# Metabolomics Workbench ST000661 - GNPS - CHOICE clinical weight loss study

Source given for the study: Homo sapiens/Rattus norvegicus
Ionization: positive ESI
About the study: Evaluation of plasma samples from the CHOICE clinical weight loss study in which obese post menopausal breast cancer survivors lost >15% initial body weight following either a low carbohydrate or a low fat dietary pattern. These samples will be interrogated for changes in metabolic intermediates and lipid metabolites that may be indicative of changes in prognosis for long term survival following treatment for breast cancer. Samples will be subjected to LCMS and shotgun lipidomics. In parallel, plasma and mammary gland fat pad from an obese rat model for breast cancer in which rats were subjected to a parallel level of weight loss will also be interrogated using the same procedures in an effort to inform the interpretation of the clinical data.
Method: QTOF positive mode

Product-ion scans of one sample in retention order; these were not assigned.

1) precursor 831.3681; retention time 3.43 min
116.9692:3 195.0360:26 441.9856:6 442.9907:4 618.0094:4 619.0060:13 637.1852:6 637.3422:20 813.0447:6 831.3672:100

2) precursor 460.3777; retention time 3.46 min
178.0851:6 195.0347:17 250.1431:4 264.1535:3 316.9517:3 320.2217:5 334.2304:4 425.3645:4 442.3651:34 460.3740:100

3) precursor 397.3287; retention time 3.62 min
149.0228:30 150.0225:19 163.1477:9 203.0628:8 277.0266:15 323.2285:15 337.2450:14 355.1963:8 380.2095:20 397.3274:100

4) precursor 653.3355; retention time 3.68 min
329.0975:11 353.0050:6 369.1830:8 385.1608:3 409.0647:11 447.1689:3 485.0974:4 541.1578:48 597.2198:100 651.1921:3

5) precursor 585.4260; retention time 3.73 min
116.9674:11 134.9811:5 165.0914:16 195.0357:100 196.0371:3 371.0485:5 373.0614:7 391.1905:5 429.3726:6 567.4167:5

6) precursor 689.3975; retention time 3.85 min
116.9681:8 195.0364:100 195.0637:1 524.9767:2 671.1838:3 687.2195:3 689.4009:60

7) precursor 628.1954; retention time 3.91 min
223.0637:23 266.9992:18 281.0510:19 297.0824:9 341.0180:18 355.0703:83 371.1010:100 429.0892:15 445.1205:26 628.1925:43

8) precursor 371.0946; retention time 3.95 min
116.9687:55 134.9794:5 184.8541:7 195.0360:100 267.0004:5 268.9514:14 310.9960:15 329.0079:30 353.0453:6 355.0687:10

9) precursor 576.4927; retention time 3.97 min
130.0532:4 279.2298:23 319.2639:6 403.3616:11 461.3519:6 523.4647:6 541.4628:15 558.4527:10 559.4711:100 576.4951:61

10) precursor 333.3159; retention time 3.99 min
123.1161:3 175.1476:9 195.0370:13 273.0647:4 275.2930:12 314.9886:8 315.3004:4 315.3242:17 333.3151:100

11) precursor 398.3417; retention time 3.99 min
133.1026:1 149.0209:4 278.0428:2 296.9815:2 381.3267:2 398.3386:100

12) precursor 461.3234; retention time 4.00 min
356.9196:2 400.9345:5 417.3295:22 461.3197:100

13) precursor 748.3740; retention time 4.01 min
184.0748:2 211.0570:1 294.0927:1 294.1078:2 323.1866:1 340.1385:2 378.1829:3 486.1519:1 542.1997:12 748.3734:100

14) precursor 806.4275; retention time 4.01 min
59.0629:2 184.0699:16 614.2028:16 806.4268:100

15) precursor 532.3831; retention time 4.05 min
113.1355:14 129.0645:7 181.1556:6 227.1371:9 259.1557:20 313.2741:29 351.3227:15 497.3853:37 515.3474:18 532.3828:100

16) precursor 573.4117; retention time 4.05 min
59.0638:15 59.0725:4 134.9769:4 152.9930:8 195.0338:42 195.0572:9 379.1949:2 555.4363:8 573.4088:100

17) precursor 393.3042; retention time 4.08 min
121.0327:6 149.0241:100 150.0269:48 151.0298:29 167.0342:15 168.0383:7 169.0380:7 195.0387:12 280.1642:8 376.2595:6

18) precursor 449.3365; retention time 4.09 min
59.0631:100 116.9690:50 195.0396:26 254.9914:50 255.1397:20 255.1690:16 330.9345:13 388.9775:81 431.0129:15 449.3323:80

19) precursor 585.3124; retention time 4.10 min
116.9688:11 134.9771:2 195.0359:100 196.0401:3 197.0459:2 373.0633:2 524.9724:2 525.1771:1 567.1069:1 585.3151:11

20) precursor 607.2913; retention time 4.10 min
195.0342:13 217.0151:22 217.0283:8 371.0572:18 413.0205:7 413.2676:100 528.9680:5 571.1317:6 589.0477:15 607.2980:18

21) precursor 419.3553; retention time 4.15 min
71.0888:3 85.1034:3 139.0376:10 149.0240:15 153.0558:9 195.0350:12 293.1786:8 359.0859:8 402.3413:2 419.3496:100

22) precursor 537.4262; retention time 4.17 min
59.0641:20 59.0803:3 147.0669:1 195.0373:8 238.9972:1 343.0241:1 343.2162:3 501.4347:4 520.1544:2 537.4260:100

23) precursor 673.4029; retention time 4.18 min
59.0637:2 116.9631:17 134.9956:5 195.0345:100 195.0528:14 613.2723:7 632.1642:7 673.4010:50

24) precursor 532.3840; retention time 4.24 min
97.1002:2 113.1460:4 149.1308:8 191.1766:3 195.0412:38 289.2946:4 325.3029:11 472.3291:18 532.3835:100

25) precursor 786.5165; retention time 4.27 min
59.0626:6 184.0730:12 592.3784:1 601.5141:3 623.2899:1 661.0898:2 726.2730:1 726.3984:1 768.5339:9 786.5186:100

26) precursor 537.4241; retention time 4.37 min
59.0636:20 195.0388:14 239.0003:5 305.0337:4 400.0363:3 435.3400:2 537.4267:100

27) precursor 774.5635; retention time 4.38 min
184.0734:24 185.0776:2 186.0783:1 754.1314:1 756.5557:73 772.0677:2 772.1115:2 774.5590:100

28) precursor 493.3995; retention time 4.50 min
59.0653:63 59.0773:12 195.0353:10 223.0525:6 335.1985:7 410.2138:4 433.0272:12 433.1454:4 452.2815:4 493.4004:100

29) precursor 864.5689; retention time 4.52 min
184.0739:3 681.5007:10 681.5376:1 804.3483:1 805.4949:14 846.5620:1 855.6164:1 864.5661:100

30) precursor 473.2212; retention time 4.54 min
147.0210:11 147.1171:5 159.0221:2 165.0316:4 210.9918:3 229.0022:4 305.0353:5 361.0966:10 417.1595:100 473.2224:40

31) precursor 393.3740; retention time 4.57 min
67.0557:11 109.1019:98 149.0239:95 151.0292:13 167.0353:9 195.0399:18 267.2693:7 279.1555:9 333.2104:8 393.3743:100

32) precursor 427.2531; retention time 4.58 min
148.8875:2 164.9845:18 178.9983:27 217.0243:6 232.9822:4 232.9925:12 233.1309:5 247.0604:16 324.9173:6 427.2505:100

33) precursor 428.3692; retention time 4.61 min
165.0897:7 165.1039:8 179.0042:5 184.0806:11 248.0614:7 327.0821:7 370.2536:7 410.3711:22 410.3825:10 428.3628:100

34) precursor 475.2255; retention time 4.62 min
195.0321:7 307.0399:6 361.0947:8 362.0910:6 363.0917:8 389.1469:7 414.9482:7 418.1563:26 419.1626:100 475.2289:67

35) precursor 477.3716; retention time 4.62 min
59.0653:4 147.1151:3 215.1423:11 223.0515:15 271.2054:14 279.1137:21 305.0330:14 335.1772:42 361.0955:28 417.1579:100

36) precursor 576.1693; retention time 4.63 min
195.0390:5 272.9179:5 279.2414:2 315.0622:27 395.8777:2 463.0491:19 479.0819:100 520.1074:79 520.1282:8

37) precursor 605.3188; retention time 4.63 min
217.0167:56 225.0647:3 269.1228:4 308.9340:3 399.1493:11 411.0435:58 429.0453:3 587.0505:8 587.0641:4 605.3111:100

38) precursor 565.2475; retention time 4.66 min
195.0353:12 223.0507:17 271.2046:6 279.1137:12 329.0066:7 335.1754:7 371.0525:47 453.1223:17 509.1819:63 565.2452:100

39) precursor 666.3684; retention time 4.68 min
223.0519:2 271.2069:2 279.1161:2 335.1764:3 433.1540:3 453.1227:3 509.1842:13 565.2460:9 621.3091:100 666.3670:98

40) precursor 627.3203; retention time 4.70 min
223.0568:2 303.1397:2 359.2021:4 454.1179:4 510.1827:3 511.1847:5 567.2449:13 567.2717:2 571.2539:6 627.3187:100

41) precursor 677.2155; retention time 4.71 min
544.1494:8 616.1656:3 617.1752:100 617.2284:23 629.2601:9 629.2867:11 659.2498:21

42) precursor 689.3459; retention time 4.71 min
69.0488:24 617.1745:3 621.3038:4 621.3377:1 629.3153:11 689.3472:100

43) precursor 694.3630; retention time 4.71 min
279.1151:9 335.1753:9 509.1660:8 509.1875:22 510.1899:15 565.2427:10 579.5361:37 621.3056:100 622.3243:13 694.3632:42

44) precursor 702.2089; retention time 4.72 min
223.0623:16 266.9996:16 281.0531:18 341.0172:36 355.0703:75 371.1005:69 429.0891:50 445.1202:41 644.2930:12 702.2129:100

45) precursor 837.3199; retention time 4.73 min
217.0172:28 641.2397:2 643.2907:98 777.2365:1 793.2276:1 837.3174:100

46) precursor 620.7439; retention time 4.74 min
215.1428:6 223.0524:11 271.2070:13 279.1145:15 335.1780:20 397.0641:6 433.1550:7 453.1218:25 509.1863:100 565.2487:78

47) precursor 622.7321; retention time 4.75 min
223.0521:23 224.0557:12 279.1147:14 280.1181:12 336.1812:13 453.1228:18 454.1255:29 509.1839:33 510.1885:100 566.2511:70

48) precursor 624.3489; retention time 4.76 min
223.0528:13 224.0552:14 336.1825:12 455.1291:24 456.1307:22 510.1903:15 511.1920:67 512.1943:100 567.2531:27 568.2574:81

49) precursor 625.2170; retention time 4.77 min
223.0503:12 237.0827:31 431.1104:18 456.1329:11 509.1818:32 511.1965:15 512.2087:10 513.1920:11 565.2464:100 568.2682:8

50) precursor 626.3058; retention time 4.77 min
223.0515:5 336.1828:5 453.1218:6 454.1164:9 509.1837:15 510.1842:21 510.2054:9 512.1821:5 565.2557:7 566.2529:100

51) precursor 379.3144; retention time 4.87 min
101.0661:21 113.1349:3 116.9730:9 119.0711:8 149.0249:96 259.1481:9 379.3151:100

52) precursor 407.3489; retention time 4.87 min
141.0584:64 149.0419:33 154.1137:44 155.0081:22 195.0362:100 241.0590:28 324.1896:16

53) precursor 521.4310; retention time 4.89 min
59.0662:54 147.0192:4 184.0705:6 195.0350:22 327.1974:5 417.1586:27 417.1738:12 461.1875:13 461.2572:13 521.4261:100

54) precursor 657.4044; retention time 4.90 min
116.9647:9 195.0365:100 337.0158:1 448.9914:14 557.1548:3 597.4224:15 616.1717:85 657.4050:48

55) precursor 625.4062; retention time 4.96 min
105.0708:22 195.0362:23 237.0813:27 341.3138:4 431.1104:16 519.3243:10 565.2238:10 607.1464:8 623.4517:9 625.4109:100

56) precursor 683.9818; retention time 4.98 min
116.9688:3 195.0323:8 195.0378:28 453.9810:19 471.9260:19 471.9389:6 488.9534:19 489.9493:100 629.9785:22 643.2872:22

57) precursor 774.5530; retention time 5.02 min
104.1108:1 184.0724:16 385.2671:1 580.4458:1 624.4051:1 633.5208:2 715.4349:2 774.5612:100

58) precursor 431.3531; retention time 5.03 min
116.9687:24 134.9787:4 151.0744:2 165.0888:3 167.0695:10 193.0855:3 195.0362:66 237.0833:100 413.3447:4 431.3522:39

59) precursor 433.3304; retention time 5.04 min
71.0872:12 71.0982:9 85.1026:11 127.1462:11 141.1631:16 149.0236:38 238.9999:10 275.1670:11 293.1749:10 433.3268:100

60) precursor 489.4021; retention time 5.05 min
59.0650:33 195.0349:15 195.0442:6 212.1641:6 237.0858:10 419.1591:31 429.0169:13 447.3783:9 471.4081:5 489.4031:100

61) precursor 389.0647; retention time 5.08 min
116.9690:34 134.9793:5 152.9895:3 195.0362:100 329.0074:1 371.0534:18 389.0646:5

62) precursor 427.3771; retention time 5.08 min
116.9679:66 151.0732:25 151.0824:19 165.0904:20 175.0769:21 195.0357:100 217.0201:31 231.1353:24 232.9964:24 409.3542:79

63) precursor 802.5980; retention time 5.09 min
184.0723:31 186.0852:2 444.2148:2 514.4700:2 590.4589:5 608.4615:42 608.5114:2 638.4375:2 784.5824:100 802.5905:98

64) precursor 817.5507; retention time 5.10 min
163.1109:8 195.0369:3 219.1734:10 470.2190:3 576.2671:19 632.3305:29 688.3928:58 697.5267:4 744.4532:19 817.5481:100

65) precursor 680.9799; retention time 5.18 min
116.9706:9 195.0353:42 348.8696:12 450.9798:50 486.9486:100 621.0361:16 626.9885:26 627.0078:7 644.9904:6 680.9851:37

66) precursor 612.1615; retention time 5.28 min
207.0326:22 223.0660:29 266.9991:7 281.0512:82 297.0836:56 299.0588:13 355.0696:100 373.0795:18 595.1391:31 612.1642:49

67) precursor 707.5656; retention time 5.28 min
59.0680:1 86.0999:1 184.0716:2 184.0819:1 262.2647:1 494.5093:3 524.5033:21 648.4885:21 648.5235:1 707.5660:100

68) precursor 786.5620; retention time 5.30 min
184.0729:73 524.3806:2 601.5239:8 724.5366:6 766.1008:3 768.5507:100

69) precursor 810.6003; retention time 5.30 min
184.0729:18 184.0871:3 498.1467:3 557.1592:13 616.1738:100 625.5191:7 725.5377:4 792.5784:6 792.6125:3 810.5954:98

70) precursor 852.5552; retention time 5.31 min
184.0722:29 355.0635:3 557.1536:3 575.5013:22 616.1775:17 664.4472:3 834.5962:77 835.5289:2 849.9023:3 852.5527:100

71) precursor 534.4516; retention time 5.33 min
106.0902:58 116.9696:5 165.0923:38 195.0370:24 199.1625:14 397.0484:20 427.0899:10 439.1306:31 445.1664:5 534.4498:100

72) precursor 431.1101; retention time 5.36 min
116.9687:21 134.9782:7 167.0717:10 189.0890:3 193.0879:1 195.0361:64 207.1095:2 237.0827:100 413.3443:5 431.1111:10

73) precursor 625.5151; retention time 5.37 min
116.9688:5 134.9795:1 152.9899:1 195.0359:62 203.1775:1 337.2783:1 339.2906:9 431.3541:4 623.4013:1 625.5189:100

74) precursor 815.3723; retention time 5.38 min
116.9693:4 195.0359:74 324.9053:5 427.0137:39 445.0161:4 603.0333:63 621.0433:60 621.3458:4 797.0596:37 815.3675:100

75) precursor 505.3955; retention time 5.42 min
59.0635:16 59.0701:26 149.0588:7 165.0958:12 167.0685:15 177.0881:10 179.0722:5 209.0779:10 445.3725:37 505.3920:100

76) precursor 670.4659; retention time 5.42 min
119.0865:22 267.2610:5 413.3044:6 413.3200:11 445.3818:8 519.3580:20 533.3813:18 653.4373:100 653.4705:15 670.4630:76

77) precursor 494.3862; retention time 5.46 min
140.0727:1 181.0467:7 405.3629:7 419.3690:6 435.3694:2 435.3844:12 448.3728:4 453.3358:9 453.3614:2 453.3941:100

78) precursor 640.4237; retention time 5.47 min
116.9677:14 152.9881:3 165.0913:36 195.0368:100 429.3600:9 429.3778:26 429.3982:5 623.3176:24 623.4013:7 640.4305:54

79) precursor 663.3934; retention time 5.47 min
217.0185:100 469.3223:6 469.3639:49 663.3864:68

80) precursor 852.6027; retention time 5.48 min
184.0743:20 526.3127:2 526.3629:1 616.1766:5 624.2758:3 792.4923:2 806.5716:1 834.6000:54 849.9003:1 852.5957:100

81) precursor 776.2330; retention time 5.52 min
266.9989:7 281.0505:21 341.0184:15 355.0696:39 371.1015:42 429.0880:25 445.1194:25 503.1068:15 741.1946:16 776.2321:100

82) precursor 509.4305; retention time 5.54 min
58.8898:8 59.0621:27 59.0703:39 116.9694:8 130.0680:8 195.0356:15 448.9945:49 449.0195:7 451.3851:50 509.4371:100

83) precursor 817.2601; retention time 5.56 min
59.0645:15 428.0132:13 604.0189:13 605.0959:10 622.0393:10 623.0455:10 623.1912:14 799.0654:31 799.0883:9 817.2510:100

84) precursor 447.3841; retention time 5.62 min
149.0232:52 165.0908:17 167.0324:12 195.0373:39 253.0877:21 289.1781:11 405.3724:18 429.3725:26 430.3707:14 447.3789:100

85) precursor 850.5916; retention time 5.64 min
184.0736:13 666.5035:1 667.4700:2 667.5095:1 667.5776:1 790.5169:2 791.4727:3 791.5126:3 832.5883:16 850.5905:100

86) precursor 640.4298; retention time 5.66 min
116.9688:12 134.9789:2 165.0912:39 195.0359:100 195.0582:3 205.1163:2 429.3721:21 446.3953:2 640.4379:43

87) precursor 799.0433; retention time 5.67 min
184.0785:3 217.0195:45 393.0325:4 411.0447:100 411.0748:2 587.0466:24 605.0685:20 605.0903:8 780.9691:5 781.0846:8

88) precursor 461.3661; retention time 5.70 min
57.0713:16 71.0887:14 125.0589:20 153.0697:23 155.0763:13 195.0397:13 303.1944:18 419.3448:32 419.3748:17 461.3594:100

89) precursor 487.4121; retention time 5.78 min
151.0760:14 165.0921:68 177.0931:19 203.1065:48 205.1206:9 217.1215:15 263.1623:16 427.3616:100 445.3708:19 487.4127:77

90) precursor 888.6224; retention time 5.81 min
184.0735:11 341.3055:3 342.3083:3 627.5334:8 628.5352:42 830.5665:100 888.6158:14

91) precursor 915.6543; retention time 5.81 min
86.0982:2 184.0719:5 198.0987:2 628.5292:3 830.5784:3 842.3168:2 844.5793:5 857.5784:12 857.6168:3 915.6581:100

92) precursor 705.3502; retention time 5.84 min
86.0983:2 125.0000:4 184.0736:100 185.0762:32 186.0770:9 686.5647:3 687.5673:3 703.3578:3

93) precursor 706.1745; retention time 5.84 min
86.0984:3 124.9993:5 184.0736:100 185.0767:31 186.0788:14 687.5746:3 703.3286:4

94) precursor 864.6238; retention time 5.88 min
184.0732:14 603.5298:1 604.5356:8 806.5667:100 864.6176:19

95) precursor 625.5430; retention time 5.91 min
195.0358:100 237.0871:17 339.2905:10 431.1130:46 462.2147:24

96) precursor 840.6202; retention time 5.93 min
184.0730:19 627.5355:2 651.5306:2 655.5584:4 657.4844:2 782.5665:100 822.6105:5

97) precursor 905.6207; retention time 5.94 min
341.3056:4 342.3098:3 627.5339:18 628.5372:100 888.5667:18

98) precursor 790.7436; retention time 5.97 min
184.0735:63 369.3523:100 404.3882:36 605.5492:69 607.4683:37 649.5048:28 692.4975:6 731.4567:38 732.5501:41 751.5672:10

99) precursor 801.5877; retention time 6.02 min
184.0740:2 185.0773:1 219.1744:3 618.5189:11 741.4579:1 742.5171:20 783.5822:1 784.5229:1 801.5839:100

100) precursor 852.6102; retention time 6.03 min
184.0736:15 524.3447:1 524.3802:1 669.4915:4 793.4770:5 793.5751:1 794.5591:6 794.5835:2 834.6011:20 852.6074:100
